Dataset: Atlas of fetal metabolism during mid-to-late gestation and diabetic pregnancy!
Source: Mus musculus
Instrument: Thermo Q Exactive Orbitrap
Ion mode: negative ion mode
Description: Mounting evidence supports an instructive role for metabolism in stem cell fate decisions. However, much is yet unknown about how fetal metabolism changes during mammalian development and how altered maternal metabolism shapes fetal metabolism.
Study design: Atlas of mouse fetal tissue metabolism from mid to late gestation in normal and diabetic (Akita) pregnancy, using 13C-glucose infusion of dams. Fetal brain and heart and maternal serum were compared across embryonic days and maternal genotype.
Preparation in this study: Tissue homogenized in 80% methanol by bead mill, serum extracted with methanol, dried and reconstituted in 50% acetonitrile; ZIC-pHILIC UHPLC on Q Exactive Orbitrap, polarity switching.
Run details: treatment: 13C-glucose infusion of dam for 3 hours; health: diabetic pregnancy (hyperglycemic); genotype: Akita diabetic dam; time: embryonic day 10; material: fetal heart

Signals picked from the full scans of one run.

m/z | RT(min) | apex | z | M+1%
251.031 | 5.01 | 7.7e4 | - | -
180.002 | 5.01 | 4.0e4 | - | -
150.038 | 5.01 | 3.6e4 | - | -
207.025 | 5.01 | 3.0e4 | - | -
235.092 | 5.01 | 3.0e4 | - | -
476.170 | 5.01 | 2.8e4 | - | -
156.029 | 5.01 | 2.7e4 | - | -
136.014 | 5.01 | 1.9e4 | - | -
279.083 | 5.01 | 1.7e4 | - | -
235.953 | 5.06 | 2.7e5 | - | -
126.018 | 5.06 | 2.7e5 | 1 | 5
95.024 | 5.06 | 2.4e5 | - | -
317.100 | 5.06 | 1.8e5 | 1 | 12
182.956 | 5.06 | 9.7e4 | - | -
209.041 | 5.06 | 7.8e4 | - | -
223.992 | 5.06 | 7.3e4 | - | -
489.201 | 5.06 | 6.9e4 | 1 | 29
377.141 | 5.06 | 2.0e4 | - | -
283.133 | 5.06 | 1.7e4 | - | -
100.039 | 5.06 | 1.6e4 | - | -
176.092 | 5.06 | 1.6e4 | - | -
408.119 | 5.06 | 1.4e4 | - | -
172.097 | 5.06 | 1.3e4 | - | -
182.938 | 5.11 | 9.1e4 | - | -
274.080 | 5.11 | 8.5e4 | - | -
266.063 | 5.11 | 8.3e4 | - | -
132.102 | 5.11 | 6.9e4 | - | -
231.023 | 5.11 | 5.9e4 | - | -
471.191 | 5.11 | 5.1e4 | - | -
108.011 | 5.11 | 4.6e4 | - | -
74.023 | 5.11 | 4.1e4 | - | -
229.007 | 5.11 | 4.0e4 | - | -
313.930 | 5.11 | 3.8e4 | - | -
222.026 | 5.11 | 3.5e4 | - | -
288.059 | 5.11 | 3.4e4 | - | -
324.068 | 5.11 | 3.0e4 | - | -
114.018 | 5.11 | 3.0e4 | - | -
414.170 | 5.11 | 2.9e4 | - | -
328.974 | 5.11 | 2.8e4 | - | -
312.980 | 5.11 | 2.4e4 | - | -
82.028 | 5.11 | 1.9e4 | - | -
257.139 | 5.11 | 1.5e4 | - | -
254.114 | 5.11 | 1.5e4 | - | -
119.034 | 5.17 | 2.2e5 | - | -
203.066 | 5.17 | 1.6e5 | - | -
254.015 | 5.17 | 1.2e5 | - | -
192.032 | 5.17 | 5.8e4 | - | -
225.064 | 5.17 | 5.5e4 | - | -
189.039 | 5.17 | 5.2e4 | - | -
156.004 | 5.17 | 5.1e4 | - | -
155.034 | 5.17 | 3.7e4 | - | -
283.078 | 5.17 | 3.6e4 | - | -
136.039 | 5.17 | 3.5e4 | - | -
249.089 | 5.17 | 3.5e4 | - | -
179.020 | 5.17 | 3.3e4 | - | -
549.168 | 5.17 | 3.2e4 | - | -
499.186 | 5.17 | 2.9e4 | - | -
276.931 | 5.17 | 2.8e4 | - | -
184.968 | 5.17 | 2.3e4 | - | -
195.044 | 5.17 | 2.1e4 | - | -
154.050 | 5.17 | 2.1e4 | - | -
236.004 | 5.17 | 2.0e4 | - | -
112.998 | 5.17 | 1.9e4 | - | -
171.040 | 5.17 | 1.8e4 | - | -
284.015 | 5.22 | 2.3e5 | - | -
337.044 | 5.22 | 2.1e5 | - | -
140.985 | 5.22 | 9.2e4 | - | -
215.837 | 5.22 | 9.1e4 | - | -
217.835 | 5.22 | 3.9e4 | - | -
94.991 | 5.22 | 2.9e4 | - | -
224.803 | 5.22 | 2.5e4 | - | -
171.029 | 5.22 | 2.3e4 | - | -
344.074 | 5.27 | 3.0e5 | 1 | 13
355.055 | 5.27 | 1.5e5 | - | -
130.050 | 5.27 | 1.2e5 | - | -
337.080 | 5.27 | 1.1e5 | - | -
403.112 | 5.27 | 8.7e4 | - | -
339.059 | 5.27 | 7.4e4 | - | -
346.090 | 5.27 | 7.4e4 | - | -
199.096 | 5.27 | 6.6e4 | - | -
182.944 | 5.27 | 3.3e4 | - | -
461.117 | 5.27 | 3.3e4 | - | -
340.010 | 5.27 | 2.7e4 | - | -
155.107 | 5.27 | 2.6e4 | - | -
143.011 | 5.27 | 1.8e4 | - | -
80.973 | 5.32 | 2.0e5 | - | -
133.051 | 5.32 | 1.5e5 | - | -
199.017 | 5.32 | 1.0e5 | - | -
102.018 | 5.32 | 9.0e4 | - | -
229.107 | 5.32 | 7.5e4 | - | -
224.059 | 5.32 | 6.4e4 | - | -
326.949 | 5.32 | 4.8e4 | - | -
388.118 | 5.32 | 4.0e4 | - | -
517.145 | 5.32 | 3.8e4 | - | -
204.029 | 5.32 | 2.9e4 | - | -
262.014 | 5.32 | 2.8e4 | - | -
271.064 | 5.32 | 2.5e4 | - | -
158.045 | 5.32 | 2.5e4 | - | -
237.044 | 5.32 | 2.5e4 | - | -
339.050 | 5.32 | 2.2e4 | - | -
126.986 | 5.32 | 1.9e4 | - | -
185.117 | 5.32 | 1.7e4 | - | -
166.065 | 5.32 | 1.6e4 | - | -
137.034 | 5.37 | 3.2e5 | 1 | 8
325.036 | 5.37 | 2.3e5 | 1 | 13
537.088 | 5.37 | 1.5e5 | 1 | 24
182.935 | 5.37 | 1.4e5 | - | -
504.058 | 5.37 | 4.9e4 | - | -
215.066 | 5.37 | 4.9e4 | - | -
716.206 | 5.37 | 4.6e4 | - | -
184.932 | 5.37 | 4.5e4 | - | -
338.047 | 5.37 | 4.3e4 | - | -
278.070 | 5.37 | 3.3e4 | - | -
94.969 | 5.37 | 3.2e4 | - | -
393.080 | 5.37 | 3.1e4 | - | -
79.965 | 5.37 | 2.8e4 | - | -
644.094 | 5.37 | 2.8e4 | - | -
412.120 | 5.37 | 2.7e4 | - | -
184.926 | 5.37 | 1.8e4 | - | -
632.172 | 5.37 | 1.7e4 | - | -
378.070 | 5.37 | 1.7e4 | - | -
110.060 | 5.37 | 1.6e4 | - | -
109.039 | 5.37 | 1.5e4 | - | -
75.007 | 5.42 | 2.7e5 | - | -
599.126 | 5.42 | 2.5e5 | 1 | 16
199.024 | 5.42 | 2.4e5 | - | -
199.074 | 5.42 | 1.9e5 | - | -
199.022 | 5.42 | 1.3e5 | - | -
843.135 | 5.42 | 1.1e5 | - | -
425.078 | 5.42 | 9.2e4 | - | -
99.771 | 5.42 | 8.9e4 | - | -
606.115 | 5.42 | 8.2e4 | - | -
502.059 | 5.42 | 7.9e4 | - | -
323.020 | 5.42 | 7.4e4 | - | -
164.092 | 5.42 | 5.6e4 | - | -
287.970 | 5.42 | 5.5e4 | - | -
224.037 | 5.42 | 5.0e4 | - | -
810.214 | 5.42 | 5.0e4 | - | -
277.014 | 5.42 | 4.5e4 | - | -
628.098 | 5.42 | 3.5e4 | - | -
293.114 | 5.42 | 3.5e4 | - | -
170.020 | 5.42 | 3.2e4 | - | -
354.070 | 5.42 | 3.0e4 | - | -
618.154 | 5.42 | 2.3e4 | - | -
156.102 | 5.42 | 2.1e4 | - | -
155.045 | 5.42 | 1.9e4 | - | -
289.968 | 5.42 | 1.9e4 | - | -
80.973 | 5.48 | 2.9e5 | - | -
406.071 | 5.48 | 2.8e5 | - | -
607.112 | 5.48 | 2.6e5 | 1 | 19
399.109 | 5.48 | 2.4e5 | - | -
399.054 | 5.48 | 2.3e5 | - | -
225.033 | 5.48 | 2.1e5 | - | -
399.170 | 5.48 | 2.0e5 | 1 | 10
399.103 | 5.48 | 1.9e5 | - | -
821.153 | 5.48 | 1.7e5 | 1 | 26
459.049 | 5.48 | 1.3e5 | - | -
203.030 | 5.48 | 1.3e5 | - | -
398.868 | 5.48 | 9.7e4 | - | -
637.082 | 5.48 | 9.5e4 | 1 | 31
143.070 | 5.48 | 8.8e4 | - | -
399.117 | 5.48 | 8.8e4 | - | -
832.196 | 5.48 | 8.1e4 | 1 | 25
399.047 | 5.48 | 7.8e4 | - | -
829.139 | 5.48 | 6.6e4 | 1 | 30
217.107 | 5.48 | 6.6e4 | - | -
259.129 | 5.48 | 6.5e4 | - | -
146.081 | 5.48 | 5.5e4 | - | -
125.899 | 5.48 | 5.1e4 | - | -
837.121 | 5.48 | 4.9e4 | - | -
239.017 | 5.48 | 4.4e4 | - | -
242.078 | 5.48 | 4.0e4 | - | -
434.159 | 5.48 | 3.5e4 | - | -
371.041 | 5.48 | 3.5e4 | - | -
387.106 | 5.48 | 3.4e4 | - | -
229.048 | 5.48 | 3.3e4 | - | -
202.531 | 5.48 | 3.2e4 | - | -
851.121 | 5.48 | 2.1e4 | - | -
172.991 | 5.48 | 2.1e4 | - | -
429.092 | 5.48 | 2.1e4 | - | -
389.085 | 5.48 | 2.0e4 | - | -
280.983 | 5.48 | 1.7e4 | - | -
144.110 | 5.48 | 1.5e4 | - | -
610.169 | 5.53 | 2.8e5 | 1 | 19
187.060 | 5.53 | 2.0e5 | 1 | 12
643.091 | 5.53 | 1.3e5 | - | -
629.094 | 5.53 | 1.2e5 | 1 | 39
199.054 | 5.53 | 1.1e5 | - | -
411.128 | 5.53 | 7.8e4 | - | -
511.041 | 5.53 | 5.2e4 | - | -
485.045 | 5.53 | 4.9e4 | - | -
184.987 | 5.53 | 4.5e4 | - | -
184.952 | 5.53 | 3.8e4 | - | -
249.149 | 5.53 | 2.5e4 | - | -
415.112 | 5.53 | 2.3e4 | - | -
230.985 | 5.53 | 2.3e4 | - | -
80.971 | 5.53 | 2.2e4 | - | -
212.092 | 5.53 | 2.1e4 | - | -
821.257 | 5.53 | 2.0e4 | - | -
151.015 | 5.53 | 1.7e4 | - | -
